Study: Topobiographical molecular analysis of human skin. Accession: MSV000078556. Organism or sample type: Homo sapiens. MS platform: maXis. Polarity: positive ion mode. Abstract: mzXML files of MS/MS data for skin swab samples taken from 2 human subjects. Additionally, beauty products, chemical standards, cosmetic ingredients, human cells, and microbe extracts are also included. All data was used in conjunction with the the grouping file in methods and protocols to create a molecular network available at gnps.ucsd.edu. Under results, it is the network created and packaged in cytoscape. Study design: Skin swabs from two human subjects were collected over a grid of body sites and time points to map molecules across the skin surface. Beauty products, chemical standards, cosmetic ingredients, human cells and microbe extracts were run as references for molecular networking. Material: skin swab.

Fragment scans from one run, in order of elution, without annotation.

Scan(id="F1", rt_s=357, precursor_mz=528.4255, peak_list=[
    (117.0905,18),
    (133.0866,38),
    (149.0606,11),
    (159.1151,11),
    (167.0719,11),
    (172.9774,11),
    (177.1103,18),
    (183.1023,17),
    (201.1225,11),
    (229.2136,37),
    (273.2486,17),
    (283.1765,19),
    (370.0917,11),
    (371.2245,12),
    (383.2360,12),
    (389.2298,14),
    (403.3111,12),
    (479.5407,13),
    (511.3860,100),
    (512.3883,32),
    (522.8872,18),
    (523.4073,11)
])

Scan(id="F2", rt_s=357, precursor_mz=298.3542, peak_list=[
    (103.0769,12),
    (116.0537,6),
    (127.1467,6),
    (141.9539,8),
    (153.1308,6),
    (163.0794,8),
    (187.1628,9),
    (219.2093,7),
    (221.2168,6),
    (229.2248,7),
    (233.2266,7),
    (239.2358,12),
    (240.2369,7),
    (249.9590,6),
    (257.2471,100),
    (258.2520,33),
    (263.2354,6),
    (271.9907,6),
    (275.2609,34),
    (276.2585,11),
    (279.2285,6),
    (282.2738,6)
])

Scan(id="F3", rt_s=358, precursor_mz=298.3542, peak_list=[
    (101.0748,8),
    (103.0754,12),
    (109.0985,7),
    (111.1168,7),
    (113.0956,7),
    (135.1165,7),
    (137.1323,6),
    (143.1431,6),
    (145.1218,8),
    (158.9746,8),
    (181.1570,7),
    (217.8585,7),
    (218.8662,7),
    (239.2343,8),
    (257.2466,100),
    (258.2049,8),
    (258.2510,28),
    (259.2538,9),
    (275.2602,38),
    (276.2614,13),
    (279.2507,9),
    (289.2726,7)
])

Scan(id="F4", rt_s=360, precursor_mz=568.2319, peak_list=[
    (105.0332,30),
    (106.0354,7),
    (133.0854,9),
    (148.9029,5),
    (149.0597,100),
    (149.0910,5),
    (150.0630,22),
    (151.0663,5),
    (193.0864,46),
    (194.0910,12),
    (213.0086,5),
    (229.2189,5),
    (341.1029,70),
    (342.1015,37),
    (343.0995,7),
    (363.2717,4),
    (380.2799,4),
    (403.8264,5),
    (503.3173,6),
    (551.2041,6),
    (565.5801,5),
    (566.3083,7)
])

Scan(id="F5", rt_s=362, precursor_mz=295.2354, peak_list=[
    (91.0526,9),
    (109.0998,13),
    (121.1006,15),
    (133.0996,11),
    (139.1160,14),
    (147.1151,14),
    (149.1313,30),
    (150.1350,15),
    (153.1307,13),
    (179.1435,71),
    (180.1459,15),
    (181.1195,11),
    (195.1407,9),
    (209.1120,9),
    (235.1722,15),
    (239.2339,24),
    (242.2025,10),
    (249.2364,12),
    (257.2462,100),
    (275.2604,23),
    (277.2143,49),
    (278.2161,11)
])

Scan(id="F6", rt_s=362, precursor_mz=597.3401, peak_list=[
    (99.0462,43),
    (133.0835,42),
    (133.1110,49),
    (137.1020,42),
    (145.0284,42),
    (149.0375,53),
    (185.0795,36),
    (189.1070,43),
    (197.1217,42),
    (301.2036,43),
    (333.1565,42),
    (346.0824,38),
    (385.0866,62),
    (434.2269,38),
    (476.2135,68),
    (493.7284,42),
    (512.2638,38),
    (577.1370,87),
    (578.1304,100),
    (579.2808,66),
    (580.2723,49),
    (594.9548,51)
])

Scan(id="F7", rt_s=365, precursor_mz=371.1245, peak_list=[
    (105.0329,60),
    (147.0635,5),
    (163.0758,100),
    (164.0776,12),
    (166.0840,5),
    (206.9328,5),
    (209.0269,6),
    (212.9874,6),
    (231.0012,5),
    (237.0067,4),
    (247.1755,5),
    (276.0057,5),
    (283.2673,12),
    (296.0311,5),
    (309.0968,8),
    (310.1085,5),
    (310.3279,4),
    (313.0630,5),
    (351.3584,5),
    (368.1474,5),
    (369.1112,6),
    (369.1595,12)
])

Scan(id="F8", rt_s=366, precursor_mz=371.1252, peak_list=[
    (104.9246,6),
    (105.0337,58),
    (106.0371,12),
    (163.0752,100),
    (191.0005,9),
    (191.1067,7),
    (221.1180,8),
    (255.0180,7),
    (262.9978,6),
    (267.2668,6),
    (283.2690,6),
    (293.0320,8),
    (295.0522,10),
    (309.0989,12),
    (310.0997,14),
    (333.2039,6),
    (335.0283,6),
    (340.1204,6),
    (353.2732,7),
    (360.2841,6),
    (368.1384,6),
    (369.1216,9)
])

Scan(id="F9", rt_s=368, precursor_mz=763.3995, peak_list=[
    (105.0332,7),
    (107.0841,4),
    (146.9817,8),
    (163.0759,3),
    (221.0585,5),
    (250.1225,3),
    (321.1438,7),
    (365.1378,22),
    (367.0747,2),
    (377.1149,2),
    (417.0739,5),
    (419.0764,2),
    (421.2328,100),
    (422.2317,26),
    (423.2421,6),
    (424.0952,3),
    (424.2505,3),
    (435.0853,5),
    (437.0808,6),
    (438.0784,3),
    (565.7834,2),
    (761.4545,3)
])

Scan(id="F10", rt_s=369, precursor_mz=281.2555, peak_list=[
    (95.0858,31),
    (96.0879,34),
    (105.0672,32),
    (109.0643,40),
    (110.9745,31),
    (123.0816,37),
    (123.1147,34),
    (125.1349,42),
    (136.1169,35),
    (137.0975,31),
    (143.1028,35),
    (147.1191,50),
    (153.1285,32),
    (163.1513,45),
    (166.1713,32),
    (168.1454,34),
    (189.1702,40),
    (230.1410,32),
    (238.0345,32),
    (245.2282,60),
    (261.0402,39),
    (263.2368,100)
])

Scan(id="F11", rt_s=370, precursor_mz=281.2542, peak_list=[
    (91.0600,30),
    (97.1015,25),
    (99.0443,29),
    (107.0856,40),
    (119.0841,44),
    (121.1010,46),
    (133.1010,25),
    (147.1133,37),
    (149.0231,42),
    (149.1295,26),
    (151.1093,39),
    (161.1349,100),
    (165.1219,29),
    (167.1440,26),
    (173.0612,33),
    (181.1197,28),
    (189.1620,27),
    (221.2262,31),
    (245.2274,90),
    (262.2076,27),
    (263.2352,49),
    (265.2421,27)
])

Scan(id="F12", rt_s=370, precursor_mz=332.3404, peak_list=[
    (91.0562,28),
    (92.0568,18),
    (96.0479,15),
    (105.0331,26),
    (106.0518,15),
    (109.0996,18),
    (141.1096,15),
    (149.0609,100),
    (190.0600,16),
    (197.1862,14),
    (201.0860,15),
    (219.2166,15),
    (226.1171,16),
    (240.2690,16),
    (257.1169,14),
    (264.0782,15),
    (269.2566,19),
    (298.0238,17),
    (329.2240,15)
])

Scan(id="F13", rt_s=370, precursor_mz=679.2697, peak_list=[
    (147.1143,9),
    (184.0777,8),
    (209.1295,8),
    (233.1822,9),
    (273.1003,8),
    (300.0281,9),
    (311.1776,7),
    (337.1058,73),
    (337.1969,8),
    (338.1051,21),
    (343.0529,7),
    (365.1360,100),
    (365.2108,8),
    (366.1441,20),
    (370.8137,9),
    (384.3542,8),
    (426.1329,8),
    (437.2613,7),
    (440.8733,8),
    (457.2598,9),
    (647.4660,8),
    (660.4410,8)
])

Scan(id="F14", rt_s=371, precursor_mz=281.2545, peak_list=[
    (115.0770,36),
    (119.0869,32),
    (123.1136,30),
    (125.1326,34),
    (133.1005,30),
    (135.1147,30),
    (137.0928,30),
    (147.1174,36),
    (151.1136,51),
    (165.1296,31),
    (177.1706,31),
    (183.1750,30),
    (184.1369,31),
    (189.1619,68),
    (193.1615,30),
    (203.1833,50),
    (207.1732,53),
    (221.2296,30),
    (233.9266,30),
    (245.2266,93),
    (247.2350,31),
    (263.2338,100)
])

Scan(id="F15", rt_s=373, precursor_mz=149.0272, peak_list=[
    (121.0295,28),
    (122.0331,5),
    (123.0397,5),
    (149.0242,100)
])

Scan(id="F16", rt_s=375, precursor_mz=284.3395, peak_list=[
    (91.0562,49),
    (95.0897,39),
    (97.0912,49),
    (103.0756,31),
    (111.1158,41),
    (112.0873,49),
    (121.1001,37),
    (129.0982,35),
    (135.1189,45),
    (148.0200,61),
    (149.1299,37),
    (191.1853,67),
    (217.8851,37),
    (240.2204,43),
    (243.2291,100),
    (248.1832,45),
    (268.2494,41),
    (268.8880,37)
])

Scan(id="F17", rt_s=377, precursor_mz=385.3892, peak_list=[
    (131.0865,5),
    (143.0836,4),
    (147.0732,4),
    (147.9787,4),
    (152.1139,4),
    (159.9689,4),
    (200.0384,4),
    (232.7814,4),
    (237.1057,4),
    (239.2382,5),
    (283.2801,4),
    (290.0325,4),
    (301.1343,4),
    (301.1895,5),
    (324.3243,100),
    (325.3317,29),
    (326.1752,5),
    (334.2426,4),
    (337.1166,5),
    (339.0761,4),
    (351.2279,5),
    (367.2994,4)
])

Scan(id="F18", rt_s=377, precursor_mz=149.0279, peak_list=[
    (103.0169,14),
    (105.0335,12),
    (121.0285,100),
    (122.0288,17),
    (127.9437,12)
])

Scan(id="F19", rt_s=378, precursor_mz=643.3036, peak_list=[
    (135.1142,7),
    (143.1003,8),
    (158.1060,7),
    (159.1150,7),
    (171.0867,7),
    (178.1192,7),
    (195.1199,7),
    (243.1566,7),
    (243.2217,7),
    (257.2537,8),
    (284.0536,7),
    (365.1360,100),
    (366.1394,31),
    (367.1396,12),
    (368.1039,7),
    (379.2220,7),
    (382.8118,7),
    (454.2395,7),
    (479.2708,8),
    (571.3774,8),
    (575.3700,7),
    (595.8915,7)
])

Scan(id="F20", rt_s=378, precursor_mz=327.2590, peak_list=[
    (91.0523,10),
    (103.0729,7),
    (105.0732,7),
    (109.0953,11),
    (110.0985,7),
    (117.0937,8),
    (118.0793,8),
    (126.0974,8),
    (149.1314,7),
    (160.1419,7),
    (161.0963,18),
    (162.0983,8),
    (229.2137,11),
    (265.0060,8),
    (267.2678,28),
    (268.2769,11),
    (283.2600,9),
    (285.2796,100),
    (286.2867,34),
    (287.2751,8),
    (303.2922,40),
    (304.2921,13)
])

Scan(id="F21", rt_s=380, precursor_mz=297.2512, peak_list=[
    (95.0852,7),
    (109.1019,16),
    (123.1143,10),
    (127.1141,11),
    (133.1006,7),
    (135.1143,9),
    (149.1274,7),
    (151.1459,6),
    (152.1140,7),
    (155.1428,7),
    (169.1231,47),
    (173.1326,7),
    (195.1366,7),
    (209.1504,9),
    (239.2410,9),
    (251.2392,7),
    (257.2480,100),
    (258.2507,13),
    (261.2227,10),
    (275.2606,23),
    (279.2308,35),
    (280.2352,9)
])

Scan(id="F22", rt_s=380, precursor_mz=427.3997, peak_list=[
    (99.0443,4),
    (106.0353,4),
    (107.0841,4),
    (133.0864,4),
    (141.0953,4),
    (151.0198,3),
    (173.0610,4),
    (175.1013,5),
    (207.0272,3),
    (209.0402,4),
    (217.2046,4),
    (233.1172,5),
    (322.1624,4),
    (324.3263,100),
    (325.3303,26),
    (326.2542,4),
    (326.3360,4),
    (374.2440,4),
    (391.1856,4),
    (391.8426,4),
    (424.8316,7),
    (425.2874,4)
])

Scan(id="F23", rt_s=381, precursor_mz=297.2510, peak_list=[
    (95.0879,7),
    (103.0754,11),
    (107.0861,7),
    (109.0997,17),
    (110.1027,12),
    (123.1196,9),
    (127.1139,10),
    (135.1166,7),
    (137.1323,9),
    (145.1002,9),
    (169.1222,50),
    (170.1311,7),
    (187.1463,8),
    (239.2362,14),
    (240.2406,9),
    (251.2357,8),
    (257.2469,100),
    (258.2532,12),
    (259.2530,8),
    (275.2575,30),
    (279.2314,42),
    (280.2322,11)
])

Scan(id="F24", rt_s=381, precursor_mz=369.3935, peak_list=[
    (105.0345,37),
    (111.1147,26),
    (141.9822,20),
    (151.1493,20),
    (227.1199,20),
    (251.0445,23),
    (305.2434,23),
    (323.0479,22),
    (324.3253,100),
    (344.1913,20),
    (347.1781,21),
    (353.1045,21),
    (353.2054,24),
    (354.2914,24),
    (367.2739,34)
])

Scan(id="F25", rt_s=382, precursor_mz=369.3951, peak_list=[
    (106.0844,24),
    (121.0649,20),
    (163.1047,19),
    (165.0938,24),
    (184.1799,19),
    (190.0898,19),
    (201.0478,21),
    (255.2295,21),
    (276.8386,19),
    (285.2846,21),
    (286.2862,22),
    (289.2711,22),
    (298.2740,29),
    (305.2921,24),
    (307.2684,20),
    (309.2791,26),
    (324.3253,100),
    (325.3333,38),
    (331.1708,23),
    (345.1990,23),
    (352.2047,19),
    (367.2585,20)
])

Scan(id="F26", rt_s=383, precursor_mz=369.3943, peak_list=[
    (103.0209,35),
    (115.0555,62),
    (134.1084,29),
    (137.9881,26),
    (138.9848,31),
    (139.0739,37),
    (157.9909,26),
    (161.1352,31),
    (165.0862,28),
    (166.9896,28),
    (190.9076,32),
    (203.9689,31),
    (229.1405,33),
    (243.2092,28),
    (263.0934,31),
    (304.2959,26),
    (324.3285,100),
    (325.3273,56),
    (327.0717,32),
    (327.1840,29),
    (345.2148,40),
    (367.1452,44)
])

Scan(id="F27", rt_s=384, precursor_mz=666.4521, peak_list=[
    (97.0990,6),
    (111.0414,5),
    (124.9997,16),
    (131.0865,7),
    (166.0623,5),
    (184.0730,100),
    (185.0756,17),
    (293.1321,6),
    (307.2581,5),
    (316.1456,7),
    (337.1003,6),
    (340.2853,5),
    (353.2840,6),
    (367.1451,6),
    (367.1965,6),
    (372.1638,7),
    (423.3276,5),
    (642.9051,6),
    (657.3475,5),
    (659.9518,7),
    (662.4498,6),
    (663.4642,8)
])

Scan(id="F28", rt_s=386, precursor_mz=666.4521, peak_list=[
    (98.9841,9),
    (109.1036,6),
    (119.0824,6),
    (124.9997,35),
    (143.0859,6),
    (161.1226,7),
    (184.0732,100),
    (185.0742,9),
    (199.1255,6),
    (234.1393,6),
    (262.1461,7),
    (277.0238,6),
    (318.1992,7),
    (321.2102,6),
    (351.2017,7),
    (365.1534,7),
    (422.7244,6),
    (436.1680,6),
    (568.8327,7),
    (620.3851,6),
    (633.4124,7),
    (655.8445,9)
])

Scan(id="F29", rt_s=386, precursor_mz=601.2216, peak_list=[
    (105.0345,74),
    (129.0774,77),
    (151.1126,87),
    (197.0073,61),
    (209.2270,65),
    (232.1417,74),
    (233.1637,68),
    (274.1820,71),
    (279.2221,77),
    (305.2122,68),
    (312.2478,65),
    (365.1259,100),
    (367.2574,81),
    (393.3473,71),
    (427.2699,68),
    (437.3356,74),
    (502.8123,77),
    (515.4728,71),
    (549.6970,74),
    (583.3280,71),
    (593.9272,68),
    (594.3198,77)
])

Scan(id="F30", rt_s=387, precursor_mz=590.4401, peak_list=[
    (118.0779,21),
    (121.0672,21),
    (127.1488,20),
    (133.0881,28),
    (134.0900,21),
    (154.9964,20),
    (175.0998,54),
    (177.1096,52),
    (224.1182,20),
    (266.1665,24),
    (296.1968,25),
    (314.2360,20),
    (337.7886,21),
    (426.7482,23),
    (447.2540,56),
    (515.2923,22),
    (551.2085,21),
    (572.3641,26),
    (573.2180,24),
    (573.4002,100),
    (575.4102,27),
    (587.3828,25)
])
